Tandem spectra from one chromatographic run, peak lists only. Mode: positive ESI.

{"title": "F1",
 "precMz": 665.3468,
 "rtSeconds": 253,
 "mzs": [119.0865,133.0649,235.1501,237.1646,279.1230,307.1198,411.1791,413.1869,429.1935,441.1887,531.2678,545.2504,580.4573,603.4355,605.4136,605.4426,620.2966,665.3470],
 "intensities": [11,11,5,16,7,3,12,2,7,5,2,5,2,7,2,4,3,100]}

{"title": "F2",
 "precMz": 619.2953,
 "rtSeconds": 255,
 "mzs": [117.0101,229.1652,361.1628,417.2204,533.2129,533.2360,560.1709,563.2351,589.2832,619.2924],
 "intensities": [2,1,1,1,1,1,1,3,11,100]}

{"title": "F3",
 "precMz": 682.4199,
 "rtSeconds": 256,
 "mzs": [88.1137,119.0843,133.0645,235.1488,237.1653,307.1176,411.1792,429.1929,441.1941,531.2748,545.2529,619.4167,622.1847,622.3080,622.4177,641.2760,665.3488,682.4232],
 "intensities": [10,5,6,2,6,6,5,3,6,8,6,3,4,2,3,33,41,100]}

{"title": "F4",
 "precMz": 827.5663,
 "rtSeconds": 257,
 "mzs": [100.1119,184.0726,304.0276,391.2853,392.2877,413.2693,436.3336,436.3533,437.1939,437.3249,437.3468,437.4415,478.3920,669.4827,767.4607,783.4412,810.5199,827.5759],
 "intensities": [4,3,2,5,4,4,5,3,11,6,10,2,3,2,22,3,2,100]}

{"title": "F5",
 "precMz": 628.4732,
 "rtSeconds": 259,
 "mzs": [119.0852,135.0830,177.0916,237.0930,238.1526,281.1368,413.2636,414.2718,439.3315,477.3564,569.3687,611.4283,611.4814,628.4697],
 "intensities": [6,2,13,2,4,2,3,3,2,2,2,50,2,100]}

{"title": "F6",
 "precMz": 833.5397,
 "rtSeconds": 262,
 "mzs": [163.1115,219.1750,362.1716,468.2105,486.2263,524.2779,542.2796,630.3157,648.3193,686.3757,704.3877,736.5466,742.4432,748.4534,760.4398,760.4667,816.5128,833.5447],
 "intensities": [2,14,4,3,2,2,3,2,2,6,16,3,2,3,5,3,3,100]}

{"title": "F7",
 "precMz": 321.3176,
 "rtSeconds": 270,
 "mzs": [79.0625,95.0879,107.0856,109.1087,113.0588,121.0988,149.0231,149.1350,178.0940,200.9741,234.1451,238.1471,238.1577,262.1490,279.1429,279.2260,303.3033,321.3169],
 "intensities": [2,4,2,3,2,7,6,3,2,7,7,6,5,2,3,4,10,100]}

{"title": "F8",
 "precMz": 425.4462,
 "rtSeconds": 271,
 "mzs": [88.0775,88.1135,102.1280,365.2619,425.4446],
 "intensities": [5,100,5,4,27]}

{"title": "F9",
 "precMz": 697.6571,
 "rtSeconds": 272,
 "mzs": [184.0723,360.3322,413.2597,513.4500,514.4514,580.5402,581.2443,582.5422,599.4956,612.4344,637.2944,637.3124,637.3748,637.3955,637.4546,638.1497,638.4194,697.6486],
 "intensities": [31,100,19,7,21,9,29,30,7,23,7,24,8,10,10,20,11,10]}

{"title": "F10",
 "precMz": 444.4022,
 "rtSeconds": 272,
 "mzs": [71.0894,88.1131,102.1257,125.0939,156.1373,174.1489,185.1168,209.1168,249.2467,267.2656,277.2102,311.2926,399.2384,409.3704,426.3979,427.3062,427.3738,444.4052],
 "intensities": [1,1,1,1,3,11,3,2,2,8,1,13,3,2,3,7,13,100]}

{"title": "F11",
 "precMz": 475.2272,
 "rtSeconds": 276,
 "mzs": [147.0212,307.0388,335.1756,362.0992,363.1030,417.1583,418.1617,419.1646,475.2267],
 "intensities": [7,3,4,4,7,11,30,100,71]}

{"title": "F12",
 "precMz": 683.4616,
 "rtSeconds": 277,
 "mzs": [455.1320,500.4424,510.1856,511.1910,566.2537,567.2530,621.3110,622.3124,623.3160,624.4351],
 "intensities": [3,4,10,14,6,14,3,14,100,8]}

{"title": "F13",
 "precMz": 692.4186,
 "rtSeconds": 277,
 "mzs": [88.1137,265.2481,577.5161,577.5485,629.4547,632.1577,675.4764],
 "intensities": [13,6,100,11,7,9,17]}

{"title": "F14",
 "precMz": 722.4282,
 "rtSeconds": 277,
 "mzs": [102.1283,509.1827,565.2495,621.3095,722.4270],
 "intensities": [39,1,1,20,100]}

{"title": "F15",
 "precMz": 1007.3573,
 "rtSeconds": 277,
 "mzs": [479.0857,616.1628,617.1830,621.3015,895.2055,895.2378,895.2628,945.2770,951.2943,1007.3586],
 "intensities": [2,1,3,1,6,10,3,1,18,100]}

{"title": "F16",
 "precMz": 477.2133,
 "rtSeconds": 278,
 "mzs": [215.1414,223.0522,243.1755,271.2061,279.1134,305.0334,335.1775,361.0966,417.1584,477.2167],
 "intensities": [8,12,3,15,22,10,44,28,100,6]}

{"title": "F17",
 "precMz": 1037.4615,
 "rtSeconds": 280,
 "mzs": [399.2517,400.2451,415.2751,417.1401,417.1599,453.1131,509.1842,565.2424,621.3077,643.2994,644.2848,1037.4535],
 "intensities": [16,6,4,4,24,6,12,10,100,6,6,74]}

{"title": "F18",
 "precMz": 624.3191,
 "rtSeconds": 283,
 "mzs": [223.0519,224.0551,225.0588,272.2079,279.1129,280.1162,281.1197,336.1813,337.1820,454.1283,455.1274,456.1330,510.1895,511.1899,512.1936,567.2516,568.2559,624.3186],
 "intensities": [1,1,1,1,1,2,2,2,2,1,3,3,2,10,16,5,16,100]}

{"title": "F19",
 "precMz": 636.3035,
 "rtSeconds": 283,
 "mzs": [265.0862,321.1703,337.1474,337.1618,619.2898,619.3236,621.2580,621.3055,636.3062],
 "intensities": [4,5,12,13,100,13,7,39,15]}

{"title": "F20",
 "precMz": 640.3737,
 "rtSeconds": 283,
 "mzs": [280.1182,336.1812,337.1835,454.1259,455.1285,510.1881,511.1907,566.2504,567.2527,622.3126,623.3138],
 "intensities": [3,4,4,5,6,16,25,8,28,6,100]}

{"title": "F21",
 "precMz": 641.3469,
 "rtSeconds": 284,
 "mzs": [511.1903,512.1936,567.2524,568.2565,623.3153,624.3182,641.3451],
 "intensities": [8,14,5,14,5,100,21]}

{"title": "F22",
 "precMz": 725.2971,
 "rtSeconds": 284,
 "mzs": [102.1287,643.2908,684.2362],
 "intensities": [6,100,38]}

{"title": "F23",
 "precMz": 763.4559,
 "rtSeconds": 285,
 "mzs": [143.0825,143.1183,143.1548,616.1736,621.3023,643.2905,703.3008,722.2555],
 "intensities": [3,51,100,32,7,11,22,6]}

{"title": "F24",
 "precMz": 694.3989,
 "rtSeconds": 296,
 "mzs": [74.0976,579.5330,694.4004],
 "intensities": [5,100,64]}

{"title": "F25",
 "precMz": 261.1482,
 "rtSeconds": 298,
 "mzs": [88.1106,98.9775,99.0161,99.9787,139.9950,139.9997,141.0068,158.9937,159.0336,160.0005,160.0400,201.0154,201.0642,201.1135,202.1095,216.1376,219.1234],
 "intensities": [8,100,11,28,10,15,20,33,58,42,32,12,42,12,12,12,4]}

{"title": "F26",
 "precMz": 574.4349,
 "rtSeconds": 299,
 "mzs": [88.1142,184.1487,397.3285,413.2581,521.4598,557.4088,574.4299],
 "intensities": [10,4,8,5,1,4,100]}

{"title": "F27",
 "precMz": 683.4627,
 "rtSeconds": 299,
 "mzs": [59.0631,293.1613,413.2653,500.4666,511.1805,567.2491,622.3571,623.2902,623.3204,623.4217,623.4649,623.4931,624.4832,642.2667,642.2828,683.4684],
 "intensities": [5,3,4,6,17,13,9,5,37,25,12,2,20,5,5,100]}

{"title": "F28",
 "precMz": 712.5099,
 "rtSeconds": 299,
 "mzs": [59.0663,88.1137,184.0740,313.2722,322.1778,432.2019,549.3160,597.4950,659.4636,694.3752,694.5017,695.4505,695.4785,712.5100],
 "intensities": [3,2,2,1,1,1,3,4,2,4,1,2,2,100]}

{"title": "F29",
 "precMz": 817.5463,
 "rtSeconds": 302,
 "mzs": [163.1115,179.1067,219.1741,364.1874,470.2303,526.2922,576.2710,582.3540,632.3325,688.3964,697.5319,713.4899,744.4536,757.5381,800.5222,817.5461],
 "intensities": [5,5,20,6,10,12,4,4,14,49,2,2,26,2,16,100]}

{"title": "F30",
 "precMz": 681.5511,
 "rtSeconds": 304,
 "mzs": [468.4704,474.4735,492.4761,498.4863,509.1865,565.2501,621.3132,622.4758,639.3179,681.5538],
 "intensities": [2,1,1,14,2,3,12,28,1,100]}

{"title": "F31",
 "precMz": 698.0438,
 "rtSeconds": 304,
 "mzs": [514.4602,515.4634,638.1624,638.4523,639.4575],
 "intensities": [67,38,12,100,69]}

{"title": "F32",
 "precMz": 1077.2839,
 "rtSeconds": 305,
 "mzs": [514.4552,638.4304,638.4570,697.5237,698.5302,699.5543,1035.4058,1036.3638,1036.3884,1046.2981,1077.2816],
 "intensities": [3,3,12,100,10,6,4,6,10,10,97]}

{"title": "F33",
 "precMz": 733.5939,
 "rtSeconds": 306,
 "mzs": [184.0732,282.2768,675.5431,715.5733,716.5168,733.5874],
 "intensities": [39,5,71,4,5,100]}

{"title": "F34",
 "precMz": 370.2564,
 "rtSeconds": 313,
 "mzs": [86.0955,88.1137,118.9195,133.1011,136.9348,162.9466,184.0766,198.1357,222.0141,239.1400,262.2538,283.1822,335.3309,353.3386,353.3565,361.2534,370.2588],
 "intensities": [1,1,2,1,3,19,3,2,7,2,8,1,7,10,2,20,100]}

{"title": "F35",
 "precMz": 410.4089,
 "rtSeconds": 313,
 "mzs": [59.0629,88.1162,113.1361,149.0229,150.0260,151.0281,167.0316,168.0360,262.9786,281.1705,323.2232,350.3522,351.3449,352.3518,393.2680,393.2910,393.3192,410.4091],
 "intensities": [32,11,5,62,52,41,13,19,7,15,9,8,6,9,6,100,8,45]}

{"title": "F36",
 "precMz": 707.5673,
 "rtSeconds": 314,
 "mzs": [184.0737,494.4834,500.4821,518.4883,524.5034,648.4931,707.5663],
 "intensities": [1,1,1,2,12,20,100]}

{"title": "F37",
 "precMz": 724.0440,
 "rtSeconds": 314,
 "mzs": [540.4736,541.4779,664.4661,665.4689,724.0389],
 "intensities": [90,53,100,68,18]}

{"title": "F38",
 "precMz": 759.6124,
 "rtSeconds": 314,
 "mzs": [184.0740,701.5587,759.6109],
 "intensities": [23,100,21]}

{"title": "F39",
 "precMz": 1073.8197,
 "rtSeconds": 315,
 "mzs": [540.4731,664.4686,723.5426,724.5449,1073.8135],
 "intensities": [4,13,100,5,79]}

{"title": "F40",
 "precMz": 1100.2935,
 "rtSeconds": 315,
 "mzs": [664.4738,665.4692,723.5427,724.4955,724.5499,775.5137,776.5536,1100.2926],
 "intensities": [15,6,59,2,17,2,9,100]}

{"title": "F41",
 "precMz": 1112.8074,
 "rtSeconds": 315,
 "mzs": [540.4830,664.4553,664.4824,665.4608,701.5405,713.0429,723.5045,723.5432,724.5400,725.5358,801.5138,801.5598,1081.7924,1081.8237,1082.3190,1082.8112,1109.2295,1112.8026],
 "intensities": [3,6,10,13,17,3,8,54,14,3,4,3,24,8,5,2,2,100]}

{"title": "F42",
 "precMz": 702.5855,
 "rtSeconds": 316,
 "mzs": [184.0736,185.0764,684.5530],
 "intensities": [100,22,4]}

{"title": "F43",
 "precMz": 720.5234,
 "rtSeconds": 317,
 "mzs": [621.3473],
 "intensities": [100]}

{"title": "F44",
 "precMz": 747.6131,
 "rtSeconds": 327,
 "mzs": [184.0737,689.5583],
 "intensities": [37,100]}

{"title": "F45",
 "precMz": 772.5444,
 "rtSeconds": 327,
 "mzs": [184.0739,496.3445,529.5007,653.4750,673.5412,711.5351,712.4263,712.5442,713.4056,720.0236,737.5369,741.0098,741.5198,753.5094,768.4825,772.5422],
 "intensities": [10,1,1,4,1,2,1,16,1,1,2,1,1,1,1,100]}

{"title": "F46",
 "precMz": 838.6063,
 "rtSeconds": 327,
 "mzs": [184.0745,694.4382,753.5206,780.5515,838.6034],
 "intensities": [10,3,22,100,23]}

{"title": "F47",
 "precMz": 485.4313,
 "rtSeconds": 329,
 "mzs": [59.0629,59.0838,102.1314,467.3404,485.4283],
 "intensities": [36,1,1,3,100]}

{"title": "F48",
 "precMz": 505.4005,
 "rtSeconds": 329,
 "mzs": [59.0634,100.1153,115.0872,371.3148,447.3831,505.4020],
 "intensities": [33,1,3,8,2,100]}

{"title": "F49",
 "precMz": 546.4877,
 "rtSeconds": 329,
 "mzs": [55.0578,83.0881,100.1133],
 "intensities": [6,9,100]}

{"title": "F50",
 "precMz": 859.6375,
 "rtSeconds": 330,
 "mzs": [59.0622,184.0720,301.1375,413.2689,469.3280,623.4959,718.4440,731.5492,752.5236,753.5362,777.5274,801.6274,801.6617,828.4800],
 "intensities": [9,5,4,100,59,3,3,12,12,3,11,4,9,3]}

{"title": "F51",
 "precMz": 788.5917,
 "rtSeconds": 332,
 "mzs": [184.0736,730.5394,788.5919],
 "intensities": [12,100,26]}

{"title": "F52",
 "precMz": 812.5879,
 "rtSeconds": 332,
 "mzs": [184.0731,627.5283,693.4514,752.5238,754.5360],
 "intensities": [13,14,3,13,100]}

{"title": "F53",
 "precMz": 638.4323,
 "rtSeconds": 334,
 "mzs": [88.1135,335.1780,453.1215,509.1877,565.2529,621.3120,638.4357],
 "intensities": [28,2,3,9,7,47,100]}

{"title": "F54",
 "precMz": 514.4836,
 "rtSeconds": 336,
 "mzs": [88.1137,100.1114,289.9566,413.2718,514.4794],
 "intensities": [86,3,3,3,100]}

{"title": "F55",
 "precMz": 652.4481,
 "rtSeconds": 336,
 "mzs": [102.1280,439.2068,537.5007,551.3334,635.3306,635.3608,635.3881,652.4459],
 "intensities": [33,2,1,2,1,3,2,100]}

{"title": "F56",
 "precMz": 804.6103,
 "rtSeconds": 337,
 "mzs": [184.0731,219.1743,220.1774,221.1804,222.1831,731.4716,787.5328],
 "intensities": [25,96,100,45,9,5,42]}

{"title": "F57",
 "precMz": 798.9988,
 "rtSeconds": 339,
 "mzs": [149.0222,167.0317,184.0700,261.1441,279.1466,391.2804,408.3199,613.5272,616.1748,778.5517],
 "intensities": [24,16,24,3,14,100,4,5,21,44]}

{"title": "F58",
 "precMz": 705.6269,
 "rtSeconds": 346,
 "mzs": [125.0007,184.0738,185.0766,186.0785,687.5706,703.3257],
 "intensities": [5,100,56,30,11,5]}

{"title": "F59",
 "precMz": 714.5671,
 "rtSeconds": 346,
 "mzs": [184.0737,542.4934,573.4847,599.5009,666.4803,703.5746,704.5793],
 "intensities": [39,24,9,6,41,100,5]}

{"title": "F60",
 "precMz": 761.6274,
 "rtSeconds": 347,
 "mzs": [184.0739,703.5761,761.6287],
 "intensities": [24,100,21]}

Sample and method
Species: Homo sapiens
This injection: method: reversed-phase LC-MS, positive mode, QTOF; material: plasma; treatment: rest; clinical group: healthy control
Title: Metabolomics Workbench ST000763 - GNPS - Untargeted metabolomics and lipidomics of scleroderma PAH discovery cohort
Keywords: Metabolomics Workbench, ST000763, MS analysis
